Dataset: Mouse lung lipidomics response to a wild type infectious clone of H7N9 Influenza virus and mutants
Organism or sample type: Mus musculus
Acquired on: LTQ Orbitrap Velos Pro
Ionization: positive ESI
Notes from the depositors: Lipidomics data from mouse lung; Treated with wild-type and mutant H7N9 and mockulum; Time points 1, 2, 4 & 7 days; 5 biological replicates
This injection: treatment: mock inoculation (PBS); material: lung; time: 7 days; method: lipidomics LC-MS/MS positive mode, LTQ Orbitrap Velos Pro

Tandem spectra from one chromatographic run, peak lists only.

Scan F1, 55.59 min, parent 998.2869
963.308, 100 / 429.105, 62 / 503.040, 42 /
355.109, 27 / 445.096, 25 / 962.354, 23 /
281.087, 17 / 371.091, 15 / 341.026, 15 /
266.929, 10 / 503.750, 4 / 325.008, 4 /
223.033, 3 / 725.158, 3 / 250.973, 2 /
947.545, 2 / 980.362, 2 / 741.227, 2 /
489.654, 2 / 519.276, 2 / 919.399, 2 /
341.956, 2 / 265.076, 2 / 249.019, 1 /
415.103, 1 / 411.988, 1 / 326.878, 1 /
298.931, 1 / 577.063, 1 / 684.215, 1 /
593.430, 1 / 667.356, 1

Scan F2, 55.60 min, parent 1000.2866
965.176, 100 / 429.194, 23 / 355.142, 17 /
372.161, 14 / 504.167, 11 / 281.086, 9 /
356.200, 8 / 357.212, 7 / 430.136, 7 /
342.894, 7 / 505.181, 6 / 447.283, 6 /
282.104, 6 / 431.193, 6 / 445.197, 5 /
266.996, 4 / 373.154, 4 / 371.174, 3 /
913.614, 3 / 503.177, 3 / 342.048, 3 /
340.977, 3 / 667.339, 3 / 982.698, 3 /
249.939, 3 / 250.851, 2 / 285.045, 2 /
579.059, 2 / 446.261, 2 / 505.870, 2 /
268.161, 2 / 948.260, 1 / 735.765, 1 /
761.590, 1 / 325.951, 1 / 784.676, 1

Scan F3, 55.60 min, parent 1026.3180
429.070, 100 / 503.139, 86 / 355.063, 57 /
281.095, 46 / 371.145, 36 / 445.215, 32 /
963.412, 30 / 341.091, 21 / 519.092, 13 /
267.066, 12 / 962.352, 6 / 355.872, 4 /
223.127, 4 / 651.292, 4 / 325.108, 3 /
725.204, 3 / 593.495, 3 / 415.241, 3 /
741.251, 3 / 947.046, 2 / 504.044, 2 /
251.020, 2 / 1008.100, 2 / 297.156, 2 /
207.106, 2 / 1010.025, 2 / 268.941, 2 /
961.250, 1 / 389.109, 1 / 551.480, 1 /
430.078, 1 / 577.289, 1 / 945.319, 1 /
849.945, 1 / 964.415, 1 / 667.287, 1

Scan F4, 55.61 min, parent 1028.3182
965.283, 100 / 429.168, 83 / 504.222, 73 /
503.277, 61 / 430.091, 56 / 505.218, 43 /
281.037, 41 / 283.086, 37 / 372.150, 33 /
431.086, 29 / 355.065, 28 / 341.033, 27 /
342.069, 26 / 371.162, 26 / 373.087, 24 /
266.970, 20 / 357.063, 20 / 445.112, 17 /
250.956, 16 / 282.065, 15 / 415.031, 14 /
342.986, 13 / 446.033, 13 / 519.320, 11 /
268.980, 11 / 520.374, 11 / 447.236, 11 /
964.194, 9 / 712.988, 9 / 326.919, 9 /
968.604, 8 / 651.395, 7 / 295.196, 7 /
266.040, 6 / 842.897, 6 / 743.398, 6

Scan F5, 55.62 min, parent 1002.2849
967.234, 100 / 431.134, 19 / 357.097, 17 /
505.236, 14 / 429.136, 11 / 356.082, 10 /
507.096, 10 / 504.218, 9 / 503.361, 9 /
343.058, 8 / 282.038, 7 / 371.198, 7 /
447.167, 7 / 355.115, 7 / 283.031, 7 /
281.111, 6 / 432.124, 6 / 430.141, 5 /
506.133, 5 / 373.148, 5 / 521.106, 5 /
446.186, 4 / 340.954, 4 / 268.969, 4 /
342.219, 4 / 433.125, 3 / 522.590, 3 /
375.156, 3 / 267.909, 3 / 372.179, 3 /
951.402, 3 / 949.489, 2 / 415.156, 2 /
445.079, 2 / 727.234, 2 / 853.572, 2

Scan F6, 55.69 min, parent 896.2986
819.220, 100 / 357.063, 77 / 355.067, 37 /
833.186, 36 / 358.111, 35 / 356.091, 29 /
505.179, 22 / 359.148, 22 / 447.163, 22 /
507.169, 18 / 431.189, 18 / 506.139, 16 /
818.071, 16 / 281.040, 15 / 283.038, 12 /
373.089, 12 / 371.146, 12 / 580.206, 10 /
343.081, 9 / 448.215, 9 / 449.106, 9 /
504.232, 9 / 432.123, 8 / 430.170, 8 /
581.173, 8 / 446.167, 7 / 756.742, 7 /
429.160, 7 / 433.136, 7 / 374.151, 7 /
579.166, 7 / 836.735, 7 / 445.144, 7 /
372.227, 6 / 877.738, 6 / 282.082, 6

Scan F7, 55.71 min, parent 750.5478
390.275, 100 / 364.308, 76 / 387.327, 34 /
732.583, 26 / 361.337, 26 / 609.589, 9 /
390.976, 5 / 184.057, 4 / 365.269, 4 /
392.275, 3 / 266.299, 2 / 387.973, 2 /
690.571, 2 / 292.332, 1 / 386.360, 1 /
733.322, 1 / 359.308, 1

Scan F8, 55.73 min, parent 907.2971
430.205, 100 / 429.125, 80 / 355.178, 57 /
890.034, 42 / 356.115, 36 / 888.826, 33 /
847.654, 31 / 742.397, 29 / 848.572, 19 /
872.930, 17 / 609.417, 16 / 636.438, 16 /
341.101, 15 / 281.067, 14 / 825.799, 13 /
637.457, 12 / 568.067, 12 / 735.682, 12 /
712.368, 11 / 640.174, 11 / 534.278, 10 /
808.070, 10 / 665.708, 10 / 478.267, 10 /
804.791, 10 / 268.095, 9 / 551.212, 9 /
647.617, 9 / 834.620, 9 / 846.767, 9 /
728.471, 9 / 627.954, 8 / 864.744, 8 /
564.435, 8 / 639.243, 8 / 650.609, 8

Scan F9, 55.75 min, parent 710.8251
184.073, 100 / 118.050, 58 / 667.468, 11 /
264.269, 10 / 186.077, 8 / 267.286, 8 /
164.008, 7 / 149.141, 5 / 322.285, 5 /
354.844, 4 / 557.499, 4 / 122.890, 4 /
539.747, 4 / 563.143, 4 / 138.083, 4 /
123.079, 4

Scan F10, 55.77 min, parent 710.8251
665.474, 100 / 692.541, 45 / 667.559, 43 /
647.586, 37 / 693.643, 32 / 183.992, 25 /
587.581, 18 / 668.611, 14 / 575.627, 13 /
651.547, 11 / 666.280, 10 / 609.479, 10 /
424.376, 9 / 586.677, 9 / 350.232, 9 /
589.466, 8 / 428.383, 7 / 429.504, 7 /
446.265, 7 / 646.697, 7 / 675.633, 6 /
648.472, 6 / 223.040, 6 / 267.216, 6 /
680.834, 6 / 311.279, 5 / 184.941, 5 /
652.446, 5 / 406.426, 5 / 650.905, 5 /
326.265, 5 / 421.429, 4 / 474.427, 4 /
411.307, 4 / 637.367, 4 / 410.368, 4

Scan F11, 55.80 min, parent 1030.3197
505.239, 100 / 431.249, 52 / 430.197, 50 /
432.136, 50 / 283.132, 47 / 967.531, 44 /
282.068, 40 / 281.090, 36 / 951.269, 35 /
357.101, 33 / 503.184, 32 / 504.318, 32 /
371.170, 31 / 506.224, 30 / 507.280, 26 /
341.106, 24 / 372.177, 23 / 267.112, 21 /
433.187, 20 / 355.138, 19 / 966.880, 18 /
429.198, 18 / 445.355, 18 / 373.118, 16 /
358.247, 16 / 374.223, 16 / 356.136, 16 /
342.039, 16 / 265.201, 15 / 284.048, 15 /
268.106, 13 / 359.060, 13 / 343.225, 10 /
428.494, 8 / 446.172, 8 / 448.250, 8

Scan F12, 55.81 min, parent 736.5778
184.073, 100 / 185.077, 26 / 186.078, 11 /
125.000, 8 / 98.984, 1 / 104.107, 1

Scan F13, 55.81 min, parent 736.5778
184.062, 100 / 185.034, 28 / 186.034, 11 /
498.449, 1

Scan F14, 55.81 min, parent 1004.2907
969.164, 100 / 507.162, 20 / 431.153, 17 /
433.103, 15 / 505.218, 14 / 357.094, 14 /
506.186, 12 / 968.006, 12

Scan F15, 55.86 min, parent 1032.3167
506.218, 100 / 969.252, 97 / 505.138, 62 /
343.107, 58 / 431.143, 58 / 357.076, 57 /
432.408, 56 / 433.119, 54 / 359.130, 47 /
508.181, 40 / 429.158, 37 / 344.037, 36 /
448.305, 36 / 447.286, 35 / 430.350, 35 /
371.256, 35 / 507.138, 33 / 756.817, 32 /
283.111, 28 / 281.177, 28 / 249.031, 27 /
356.059, 27 / 373.199, 23 / 745.001, 22 /
374.169, 21 / 255.124, 20 / 684.647, 20 /
567.202, 18 / 612.454, 18 / 267.137, 16 /
372.299, 16 / 360.187, 15 / 747.240, 14 /
521.223, 14 / 967.512, 14 / 284.182, 13

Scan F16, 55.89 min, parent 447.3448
289.080, 100 / 141.079, 73 / 307.164, 30 /
431.084, 23 / 85.112, 17 / 99.095, 15 /
148.986, 6 / 307.786, 2 / 287.326, 1

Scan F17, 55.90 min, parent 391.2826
279.079, 100 / 148.948, 96 / 113.078, 34 /
260.985, 26 / 166.984, 21 / 293.293, 8 /
373.333, 7 / 292.315, 3 / 233.146, 2 /
279.871, 2 / 123.136, 1

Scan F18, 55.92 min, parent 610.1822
355.070, 100 / 285.010, 47 / 221.084, 35 /
299.062, 25 / 283.263, 24 / 149.045, 23 /
281.052, 19 / 239.095, 18 / 400.985, 15 /
184.073, 9 / 418.996, 9 / 415.037, 8 /
266.999, 7 / 344.977, 7 / 167.056, 6 /
225.042, 4 / 95.086, 3 / 311.296, 3 /
359.028, 2 / 255.232, 2 / 268.977, 2 /
326.967, 2 / 121.101, 1 / 147.066, 1 /
341.021, 1 / 489.058, 1 / 373.079, 1 /
339.039, 1

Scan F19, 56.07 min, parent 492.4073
149.023, 100 / 184.073, 17 / 403.978, 6 /
167.033, 5 / 123.116, 4 / 174.786, 4 /
109.102, 3 / 229.212, 3 / 394.650, 3 /
257.256, 3 / 438.416, 3 / 333.956, 3 /
401.758, 3 / 442.286, 3 / 221.182, 3 /
199.832, 3 / 127.950, 3 / 412.330, 3 /
348.899, 3 / 430.727, 3 / 430.761, 3 /
166.188, 3

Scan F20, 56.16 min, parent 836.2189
184.042, 100 / 447.121, 99 / 371.088, 78 /
445.118, 77 / 431.110, 69 / 373.112, 67 /
429.100, 53 / 355.089, 53 / 446.150, 50 /
372.095, 47 / 341.035, 44 / 357.085, 42 /
430.100, 30 / 356.129, 29 / 521.206, 26 /
343.010, 23 / 267.019, 22 / 281.026, 21 /
651.650, 21 / 342.114, 20 / 185.014, 15 /
519.253, 13 / 449.100, 10 / 283.016, 10 /
269.047, 10 / 268.032, 10 / 282.090, 9 /
448.086, 8 / 223.104, 8 / 505.095, 8 /
520.274, 7 / 503.215, 5 / 207.046, 5 /
776.592, 4 / 225.150, 4 / 504.223, 4

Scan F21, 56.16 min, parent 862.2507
445.009, 100 / 371.078, 77 / 429.099, 70 /
355.157, 58 / 341.068, 36 / 184.042, 31 /
266.996, 20 / 281.097, 18 / 447.126, 17 /
503.195, 15 / 519.169, 13 / 844.105, 11 /
223.045, 10 / 653.515, 7 / 250.957, 6 /
207.019, 5 / 677.542, 5 / 844.762, 4 /
299.128, 4 / 756.657, 4 / 673.680, 4 /
339.114, 3 / 775.058, 3 / 802.461, 3 /
609.314, 3 / 535.256, 3 / 639.012, 3 /
475.030, 3 / 550.428, 3 / 674.968, 2 /
341.786, 2 / 504.466, 2 / 760.809, 2 /
492.234, 2 / 359.087, 2 / 797.191, 2

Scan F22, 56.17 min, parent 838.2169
447.145, 100 / 373.099, 92 / 431.136, 71 /
184.018, 65 / 449.118, 58 / 653.607, 57 /
357.119, 52 / 371.086, 47 / 448.215, 46 /
372.141, 37 / 374.114, 36 / 446.165, 34 /
432.161, 32 / 343.034, 31 / 433.077, 31 /
355.114, 29 / 375.102, 25 / 445.162, 24 /
652.669, 24 / 283.041, 24 / 358.207, 23 /
430.115, 23 / 356.138, 22 / 429.185, 21 /
268.986, 21 / 341.019, 20 / 185.054, 19 /
523.276, 18 / 359.148, 17 / 267.002, 14 /
342.113, 13 / 522.212, 13 / 345.080, 13 /
521.257, 12 / 281.075, 11 / 344.116, 10

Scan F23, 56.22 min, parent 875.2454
815.721, 100 / 292.156, 61 / 856.752, 58 /
857.513, 55 / 184.120, 54 / 816.650, 46 /
814.699, 45 / 690.536, 37 / 755.744, 29 /
838.719, 29 / 734.825, 26 / 839.557, 26 /
757.780, 25 / 514.378, 23 / 787.307, 21 /
507.545, 21 / 718.202, 20 / 819.529, 20 /
840.483, 20 / 733.838, 18 / 813.387, 18 /
777.644, 18 / 543.507, 18 / 502.613, 15 /
768.021, 15 / 640.157, 15 / 322.855, 15 /
592.371, 14 / 400.360, 14 / 616.646, 14 /
583.561, 14 / 506.319, 14 / 480.133, 13 /
479.414, 13 / 618.452, 13 / 633.621, 13

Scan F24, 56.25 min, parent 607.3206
607.322, 100 / 280.118, 81 / 279.114, 65 /
281.121, 39 / 223.052, 21 / 224.056, 15 /
298.129, 14 / 495.196, 12 / 344.089, 10 /
297.125, 10 / 336.180, 9 / 241.063, 9 /
551.259, 7 / 299.131, 7 / 242.065, 7 /
343.086, 6 / 362.101, 6 / 337.184, 5 /
147.117, 5 / 345.092, 5 / 363.102, 5 /
439.132, 5 / 272.210, 5 / 494.192, 4 /
335.178, 4 / 225.054, 4 / 243.067, 4 /
226.072, 4 / 419.164, 4 / 400.151, 3 /
418.160, 3 / 147.021, 3 / 361.096, 3 /
271.205, 3 / 354.192, 3 / 438.131, 3

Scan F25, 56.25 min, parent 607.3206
551.336, 100 / 280.120, 87 / 279.125, 82 /
336.200, 72 / 550.335, 71 / 494.263, 56 /
495.251, 49 / 337.194, 47 / 335.209, 40 /
298.164, 34 / 281.161, 32 / 241.056, 31 /
297.153, 29 / 272.198, 26 / 242.102, 25 /
273.218, 21 / 271.219, 20 / 223.057, 20 /
354.233, 17 / 493.256, 17 / 299.139, 15 /
400.199, 15 / 438.208, 14 / 344.135, 13 /
224.090, 13 / 343.100, 12 / 353.204, 11 /
243.100, 10 / 439.243, 9 / 216.143, 8 /
355.270, 8 / 225.078, 7 / 549.379, 7 /
159.015, 7 / 437.210, 7 / 401.210, 6

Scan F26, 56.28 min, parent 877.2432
560.288, 100 / 832.678, 66 / 478.280, 65 /
504.384, 48 / 300.057, 40 / 577.640, 36 /
479.483, 35 / 859.661, 32 / 620.141, 31 /
505.550, 27 / 507.367, 27 / 550.141, 26 /
834.653, 26 / 835.956, 26 / 552.473, 25 /
849.720, 24 / 734.634, 24 / 789.562, 21 /
553.567, 20 / 842.075, 20 / 561.527, 20 /
638.067, 20 / 293.207, 19 / 621.533, 19 /
535.197, 18 / 712.253, 18 / 773.689, 18 /
818.318, 18 / 749.395, 18 / 534.200, 18 /
445.391, 18 / 489.384, 18 / 609.594, 17 /
490.152, 17 / 326.944, 16 / 622.702, 15

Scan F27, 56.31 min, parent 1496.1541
735.606, 100 / 761.651, 93 / 760.580, 60 /
762.628, 57 / 734.637, 55 / 736.626, 52 /
749.631, 17 / 775.708, 16 / 1437.263, 15 /
776.659, 9 / 750.616, 8 / 945.693, 8 /
944.733, 7 / 774.704, 7 / 748.694, 6 /
918.777, 5 / 919.704, 4 / 917.646, 3 /
943.743, 3 / 820.754, 2 / 1436.103, 2 /
733.778, 1

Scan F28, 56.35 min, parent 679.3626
661.489, 100 / 633.665, 35 / 184.042, 31 /
623.386, 29 / 634.799, 20 / 662.582, 16 /
660.569, 14 / 615.740, 12 / 620.461, 8 /
608.768, 7 / 605.568, 6 / 538.746, 5 /
409.298, 5 / 643.655, 4 / 323.223, 4 /
607.555, 4 / 397.374, 4 / 587.711, 4 /
621.493, 4 / 638.178, 4 / 581.653, 4 /
651.127, 3 / 622.373, 3 / 511.310, 3 /
265.152, 3 / 569.435, 2 / 295.276, 2 /
398.236, 2 / 476.431, 2 / 624.044, 2 /
357.193, 2 / 602.527, 2 / 663.604, 2 /
635.602, 2 / 173.131, 2 / 355.162, 2

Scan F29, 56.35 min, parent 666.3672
621.310, 100 / 509.185, 39 / 565.247, 13 /
335.177, 10 / 279.114, 9 / 453.123, 8 /
271.206, 6 / 433.153, 6 / 223.052, 5 /
184.073, 4 / 215.143, 3 / 283.265, 1 /
311.292, 1 / 309.277, 1

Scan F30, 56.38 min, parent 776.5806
390.331, 100 / 387.350, 31 / 758.631, 29 /
184.050, 21 / 392.329, 17 / 635.601, 10 /
416.324, 10 / 364.302, 8 / 385.336, 6 /
388.305, 5 / 413.380, 4 / 391.338, 3 /
389.438, 3 / 361.419, 2 / 718.701, 2 /
733.643, 2 / 510.333, 1 / 292.325, 1 /
732.675, 1 / 716.498, 1 / 591.696, 1 /
759.463, 1

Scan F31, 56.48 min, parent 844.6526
659.721, 100 / 703.635, 93 / 826.733, 55 /
183.987, 34 / 785.621, 24 / 784.572, 18 /
786.827, 11 / 827.729, 8 / 588.489, 7 /
799.851, 5 / 809.966, 5 / 788.569, 5 /
808.952, 4 / 787.923, 4 / 657.775, 4 /
506.339, 4 / 520.564, 4 / 562.246, 3 /
759.799, 3 / 563.410, 3 / 560.434, 3 /
627.611, 3 / 571.728, 3 / 660.514, 3 /
626.469, 3 / 507.689, 3 / 728.755, 3 /
771.974, 2 / 355.314, 2 / 341.346, 2 /
757.622, 2 / 658.621, 2 / 704.570, 2 /
702.200, 2 / 504.334, 2 / 578.545, 2

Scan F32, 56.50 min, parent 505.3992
149.045, 100 / 417.035, 74 / 299.064, 58 /
447.287, 36 / 281.053, 34 / 346.980, 33 /
245.178, 30 / 301.063, 30 / 282.056, 30 /
103.082, 29 / 102.862, 27 / 261.763, 26 /
328.290, 26 / 292.034, 25 / 174.197, 23 /
321.304, 23 / 133.992, 21

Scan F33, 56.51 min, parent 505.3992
487.498, 100 / 283.085, 54 / 460.356, 41 /
281.072, 36 / 282.063, 32 / 447.419, 31 /
417.125, 30 / 488.594, 25 / 445.382, 22 /
449.295, 15 / 343.073, 15 / 489.227, 13 /
401.044, 11 / 446.417, 11 / 221.096, 8 /
223.243, 8 / 490.310, 7 / 497.170, 7 /
442.373, 7 / 431.518, 6 / 469.449, 6 /
433.481, 5 / 344.036, 5 / 418.211, 5 /
496.422, 4 / 184.040, 4 / 383.473, 4 /
174.169, 4 / 461.145, 4 / 448.432, 4 /
463.417, 4 / 371.451, 4 / 284.059, 4 /
462.399, 4 / 235.216, 4 / 429.503, 4

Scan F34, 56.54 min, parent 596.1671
355.070, 100 / 285.010, 45 / 221.085, 34 /
299.062, 24 / 149.045, 20 / 281.051, 18 /
239.095, 16 / 400.985, 13 / 415.037, 8 /
418.996, 8 / 344.977, 7 / 266.999, 6 /
167.056, 6 / 467.159, 3 / 225.043, 3 /
184.073, 3 / 268.978, 2 / 411.099, 2 /
326.966, 2 / 339.040, 2 / 373.079, 1 /
147.066, 1 / 489.054, 1

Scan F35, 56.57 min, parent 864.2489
782.731, 100 / 371.209, 67 / 357.237, 37 /
355.164, 37 / 431.242, 32 / 356.112, 30 /
429.161, 27 / 341.184, 24 / 447.320, 23 /
373.265, 22 / 184.135, 21 / 445.182, 17 /
372.286, 16 / 815.247, 16 / 267.060, 15 /
430.199, 15 / 281.108, 12 / 805.477, 12 /
446.440, 11 / 818.793, 11 / 846.591, 11 /
804.206, 10 / 251.014, 10 / 829.318, 10 /
342.109, 9 / 577.334, 9 / 806.490, 8 /
789.504, 8 / 522.885, 7 / 521.280, 7 /
343.100, 7 / 503.216, 6 / 549.427, 6 /
678.709, 5 / 222.047, 5 / 766.698, 4

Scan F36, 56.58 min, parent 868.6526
810.653, 100 / 683.635, 62 / 783.628, 46 /
850.929, 23 / 809.686, 23 / 819.552, 8 /
811.679, 8 / 685.537, 8 / 684.640, 7 /
770.504, 7 / 850.174, 6 / 808.730, 5 /
584.369, 5 / 283.210, 5 / 564.476, 5 /
773.339, 5 / 613.684, 4 / 727.834, 4 /
373.138, 4 / 389.360, 4 / 745.707, 3 /
345.115, 3 / 586.370, 3 / 835.422, 3 /
431.353, 3 / 395.432, 3 / 791.786, 3 /
713.947, 3 / 560.672, 3 / 490.261, 3 /
756.669, 3 / 786.707, 2 / 356.227, 2 /
833.462, 2 / 754.847, 2 / 454.513, 2

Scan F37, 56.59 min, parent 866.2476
681.725, 100 / 783.671, 93 / 784.757, 84 /
817.325, 82 / 806.501, 82 / 356.202, 81 /
373.079, 76 / 807.650, 72 / 355.308, 71 /
431.221, 62 / 357.143, 54 / 848.156, 53 /
447.201, 51 / 371.107, 51 / 446.260, 41 /
803.182, 39 / 184.068, 38 / 831.354, 35 /
449.301, 32 / 789.637, 32 / 659.629, 31 /
372.305, 29 / 341.087, 29 / 445.154, 28 /
610.369, 28 / 725.673, 27 / 429.119, 27 /
808.778, 27 / 848.879, 27 / 374.036, 23 /
506.255, 23 / 415.058, 22 / 448.300, 22 /
430.216, 22 / 683.808, 17 / 421.492, 17

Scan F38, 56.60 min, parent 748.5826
184.033, 100 / 364.213, 65 / 385.248, 28 /
705.514, 13 / 730.579, 12 / 607.558, 7 /
650.544, 7 / 364.830, 3 / 266.254, 2 /
704.583, 2 / 605.587, 2 / 606.600, 2 /
386.235, 2 / 649.619, 2 / 496.419, 2 /
703.741, 1 / 388.278, 1

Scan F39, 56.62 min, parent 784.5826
724.577, 100 / 725.512, 56 / 184.006, 33 /
600.575, 15 / 601.554, 9 / 723.598, 9 /
643.585, 5 / 599.617, 3 / 726.253, 3 /
766.647, 2 / 185.003, 2 / 741.448, 1

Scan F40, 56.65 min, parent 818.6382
760.673, 100 / 677.641, 47 / 633.682, 32 /
184.054, 22 / 800.720, 17 / 775.586, 11 /
759.749, 6 / 676.709, 5 / 818.649, 5 /
758.688, 4 / 774.770, 4 / 801.765, 3 /
741.119, 3 / 678.768, 2 / 773.732, 2 /
562.403, 2 / 503.265, 2 / 506.213, 2 /
675.749, 2 / 371.155, 1 / 578.425, 1 /
429.147, 1 / 776.385, 1 / 526.413, 1 /
552.393, 1 / 445.245, 1 / 782.793, 1 /
719.629, 1 / 632.609, 1 / 356.279, 1
